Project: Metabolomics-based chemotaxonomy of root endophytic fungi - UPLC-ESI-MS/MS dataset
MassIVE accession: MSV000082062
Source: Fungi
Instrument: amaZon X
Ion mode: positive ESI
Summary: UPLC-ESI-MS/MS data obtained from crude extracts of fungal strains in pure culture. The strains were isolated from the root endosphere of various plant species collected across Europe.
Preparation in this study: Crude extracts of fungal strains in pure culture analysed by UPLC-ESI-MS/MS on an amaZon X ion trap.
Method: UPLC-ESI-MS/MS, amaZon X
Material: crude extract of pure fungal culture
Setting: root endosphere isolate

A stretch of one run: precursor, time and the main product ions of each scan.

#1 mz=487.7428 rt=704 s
(198.1205,999), (199.1244,155), (250.1474,434), (251.1486,145), (384.1884,140), (400.3022,138), (402.2890,172), (412.2362,186), (414.1922,261), (417.1803,165), (418.2187,213), (428.1739,250), (430.1968,364), (432.2315,216), (452.2481,168), (468.2377,456), (469.2839,207), (470.2452,727), (471.2377,632), (472.2472,888), (473.2356,254), (474.3000,144)

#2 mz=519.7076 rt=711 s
(198.1687,130), (226.1096,26), (228.1347,33), (385.1088,44), (392.1736,25), (412.2195,34), (428.2001,28), (430.1986,58), (446.1412,25), (453.1471,32), (454.1640,30), (464.2120,33), (485.2327,34), (486.2794,59), (487.3156,32), (500.2316,44), (501.1981,32), (502.2970,161), (503.3291,70), (504.2443,999), (505.2416,373), (506.3274,59)

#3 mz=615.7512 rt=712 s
(242.0221,315), (264.1821,313), (364.1593,250), (398.1032,203), (410.1227,204), (427.1646,295), (428.1077,708), (429.1740,211), (430.1114,205), (468.1410,230), (482.1254,224), (497.2046,529), (498.1787,312), (528.1539,347), (529.1125,214), (545.1821,299), (546.1350,830), (547.1364,999), (548.1895,302), (598.1267,274), (599.1482,307), (600.1305,468)

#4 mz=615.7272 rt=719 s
(264.1234,241), (410.1156,113), (428.1573,160), (429.1026,155), (454.1330,137), (468.3010,158), (497.1874,180), (498.1627,116), (531.1146,136), (532.1631,177), (544.2309,127), (546.2103,396), (547.1593,248), (548.1440,415), (557.3197,133), (558.2216,129), (559.0826,113), (598.2030,185), (599.2014,311), (600.1443,999), (601.1531,296), (602.1655,476)

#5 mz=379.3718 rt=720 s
(145.1338,410), (147.1315,125), (157.0966,153), (159.1032,231), (171.1366,112), (185.1466,172), (199.1266,291), (201.1849,129), (213.1598,154), (225.1233,131), (239.1867,193), (253.1401,999), (255.2181,176), (267.1789,158), (281.1827,191), (283.2282,125), (295.2147,963), (296.2219,133), (297.1909,108), (309.2509,748), (310.2382,110), (323.2453,109)

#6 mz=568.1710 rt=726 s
(246.1271,65), (314.1910,128), (330.1339,98), (332.2441,113), (422.1910,82), (462.2724,114), (463.2367,152), (464.2256,145), (480.2044,184), (481.2234,245), (482.2285,151), (484.1924,70), (492.2868,144), (496.2397,158), (498.2209,999), (499.1866,349), (510.2588,65), (532.2705,313), (533.2328,81), (550.2982,671), (551.2889,255), (552.3124,107)

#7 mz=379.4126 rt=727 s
(133.0801,118), (143.0879,146), (145.0753,285), (157.1143,195), (159.1183,299), (171.0907,304), (185.1412,116), (199.1254,239), (201.1540,111), (213.1380,197), (223.1436,113), (239.1182,166), (241.1532,134), (253.1389,999), (254.1609,183), (269.1895,124), (281.1853,142), (283.2385,118), (293.1976,235), (295.1978,605), (297.2529,149), (309.2479,681)

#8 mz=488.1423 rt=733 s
(168.0528,33), (169.0662,26), (181.0883,17), (182.0789,23), (183.0663,36), (196.0600,22), (198.1162,324), (199.0501,32), (250.1084,51), (412.2725,41), (414.0966,16), (428.1571,19), (429.2064,23), (431.3034,17), (432.2110,74), (433.2609,26), (452.3460,17), (454.2343,17), (470.3103,34), (472.2385,999), (473.2249,317), (474.2912,61)

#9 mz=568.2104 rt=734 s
(314.1414,165), (330.1069,116), (332.1465,100), (333.1835,88), (462.1895,145), (463.2455,106), (464.2681,148), (480.2004,299), (481.2180,328), (482.2146,340), (483.2679,86), (492.2245,145), (498.2226,999), (499.2361,280), (500.2151,97), (510.2372,83), (532.2737,299), (533.2257,157), (549.2588,106), (550.3022,909), (551.2658,304), (552.3237,95)

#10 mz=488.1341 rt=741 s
(182.0740,19), (196.0827,27), (198.1077,200), (199.0820,16), (250.1367,64), (251.1734,14), (412.2476,31), (413.3018,21), (414.2266,34), (429.2441,26), (430.1897,13), (432.2259,23), (433.2264,15), (452.2297,25), (453.1698,14), (454.3161,20), (468.2623,18), (470.2713,29), (471.3788,19), (472.2597,999), (473.2655,408), (474.2390,71)

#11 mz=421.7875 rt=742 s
(130.0732,210), (131.0263,10), (182.0405,40), (404.3269,15), (406.2395,999), (407.2306,317), (408.2698,55)

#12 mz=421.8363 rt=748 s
(130.0324,167), (182.0441,70), (182.9371,34), (195.0613,17), (209.2252,13), (238.7917,13), (313.3690,10), (402.1919,12), (405.2610,31), (406.2372,999), (407.2510,402), (408.1694,56), (408.2992,10), (419.0396,18)
